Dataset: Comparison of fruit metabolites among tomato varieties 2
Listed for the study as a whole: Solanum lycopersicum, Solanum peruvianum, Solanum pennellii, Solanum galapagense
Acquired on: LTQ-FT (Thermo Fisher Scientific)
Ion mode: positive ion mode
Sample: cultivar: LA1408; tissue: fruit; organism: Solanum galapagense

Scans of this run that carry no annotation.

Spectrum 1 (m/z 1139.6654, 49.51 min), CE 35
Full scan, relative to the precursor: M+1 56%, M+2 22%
1121.5929|41 1081.5695|100 1010.5552|4

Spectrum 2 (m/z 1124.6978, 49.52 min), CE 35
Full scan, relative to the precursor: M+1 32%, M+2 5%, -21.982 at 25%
1106.5715|23 1096.6270|4 1066.5281|100
995.6863|7

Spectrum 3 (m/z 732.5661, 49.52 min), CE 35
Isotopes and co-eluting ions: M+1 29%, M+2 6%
714.6983|6 591.3837|6 570.3776|100
552.5035|10

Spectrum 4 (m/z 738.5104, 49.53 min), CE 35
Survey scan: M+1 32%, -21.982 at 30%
597.3890|100

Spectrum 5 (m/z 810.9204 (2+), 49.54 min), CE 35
1221.4696|7 1165.5065|10 1164.5463|18
1065.3950|8 788.0502|17 736.5643|100
722.3942|8 680.5037|20 679.8459|31
666.0517|15

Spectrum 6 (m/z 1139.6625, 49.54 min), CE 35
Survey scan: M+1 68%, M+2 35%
1121.5354|37 1081.5729|100 1010.4916|4

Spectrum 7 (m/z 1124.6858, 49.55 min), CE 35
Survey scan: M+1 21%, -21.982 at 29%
1106.6984|22 1105.9907|5 1066.6567|100
1065.8391|21 995.6182|9

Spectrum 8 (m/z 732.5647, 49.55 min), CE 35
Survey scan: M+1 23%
658.2397|7 591.5193|9 570.3549|100
552.5789|7 410.7002|6

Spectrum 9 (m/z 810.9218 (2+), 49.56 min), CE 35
1165.5238|15 1164.4584|29 1065.4775|13
793.3471|17 788.0911|28 736.9650|90
736.3275|100 722.6343|21 680.0831|75
666.4258|11

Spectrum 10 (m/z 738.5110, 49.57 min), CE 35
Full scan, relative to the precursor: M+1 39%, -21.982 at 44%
597.3842|100

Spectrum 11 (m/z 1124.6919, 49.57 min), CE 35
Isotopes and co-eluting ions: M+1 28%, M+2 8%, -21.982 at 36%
1106.6139|23 1105.7418|4 1096.6204|4
1067.6252|5 1066.5815|100 1065.5557|20
995.5811|7

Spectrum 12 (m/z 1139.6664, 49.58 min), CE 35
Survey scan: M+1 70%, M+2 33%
1121.6198|37 1081.5410|100 1010.5551|4

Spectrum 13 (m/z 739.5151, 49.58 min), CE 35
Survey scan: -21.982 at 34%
598.4513|100 597.5970|36

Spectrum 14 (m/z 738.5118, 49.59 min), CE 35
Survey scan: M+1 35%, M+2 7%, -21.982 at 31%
597.4265|100

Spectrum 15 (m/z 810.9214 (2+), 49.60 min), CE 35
1221.5442|8 1165.5083|9 1164.5226|19
1065.5065|7 787.8950|12 737.4017|11
736.5674|100 722.5770|13 680.0785|48
666.0438|15

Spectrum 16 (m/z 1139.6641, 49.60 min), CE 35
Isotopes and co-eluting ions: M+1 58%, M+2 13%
1121.5702|37 1081.5673|100 1010.4817|4

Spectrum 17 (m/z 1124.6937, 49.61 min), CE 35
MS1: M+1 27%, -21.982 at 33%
1106.6226|26 1105.7399|11 1066.6041|100
1065.6343|39 1038.5778|4 995.5964|7

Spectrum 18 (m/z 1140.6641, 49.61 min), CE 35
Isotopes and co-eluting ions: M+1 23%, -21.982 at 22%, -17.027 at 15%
1122.5685|39 1121.5375|28 1082.5557|100
1081.5964|79

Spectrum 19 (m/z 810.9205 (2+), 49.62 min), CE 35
1221.4805|12 1165.5477|22 1164.4995|27
1065.4292|14 788.0464|37 737.0696|91
736.3096|94 722.5994|30 680.0158|100
666.0523|25

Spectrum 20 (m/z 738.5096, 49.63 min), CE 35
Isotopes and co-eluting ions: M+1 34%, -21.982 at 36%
597.4208|100

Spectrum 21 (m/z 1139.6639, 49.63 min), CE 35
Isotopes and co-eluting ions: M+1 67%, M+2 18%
1121.5826|38 1081.5725|100 1010.4800|5

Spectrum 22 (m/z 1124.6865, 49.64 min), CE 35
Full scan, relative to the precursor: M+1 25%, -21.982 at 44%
1106.5928|24 1105.6511|20 1066.6064|100
1065.6172|85 995.5656|7 994.5607|6

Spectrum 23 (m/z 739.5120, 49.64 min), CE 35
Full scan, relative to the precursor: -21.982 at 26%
598.3475|100

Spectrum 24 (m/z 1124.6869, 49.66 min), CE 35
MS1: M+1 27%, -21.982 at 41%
1106.5984|26 1105.5692|9 1066.6031|100
1065.5591|44 995.5643|5

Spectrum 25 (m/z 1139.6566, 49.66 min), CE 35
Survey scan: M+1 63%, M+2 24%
1121.5779|38 1081.5604|100

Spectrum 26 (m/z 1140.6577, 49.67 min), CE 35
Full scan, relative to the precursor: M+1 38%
1122.6099|42 1121.6111|24 1082.5691|100
1081.5610|67 1011.5715|4

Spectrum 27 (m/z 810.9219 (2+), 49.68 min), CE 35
1164.4270|36 793.4163|17 788.5615|19
787.8618|20 736.9807|88 736.2769|100
722.5495|20 680.4510|51 679.7769|50
666.0967|25

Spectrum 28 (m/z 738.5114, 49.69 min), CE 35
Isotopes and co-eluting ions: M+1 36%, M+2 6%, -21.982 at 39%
597.3966|100

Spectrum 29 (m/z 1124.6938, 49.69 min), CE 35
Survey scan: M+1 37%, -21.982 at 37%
1106.5912|36 1066.7034|100 1066.0989|54
1038.6990|5 995.6720|9

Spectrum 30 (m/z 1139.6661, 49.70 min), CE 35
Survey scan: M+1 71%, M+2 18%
1121.6052|38 1081.5391|100
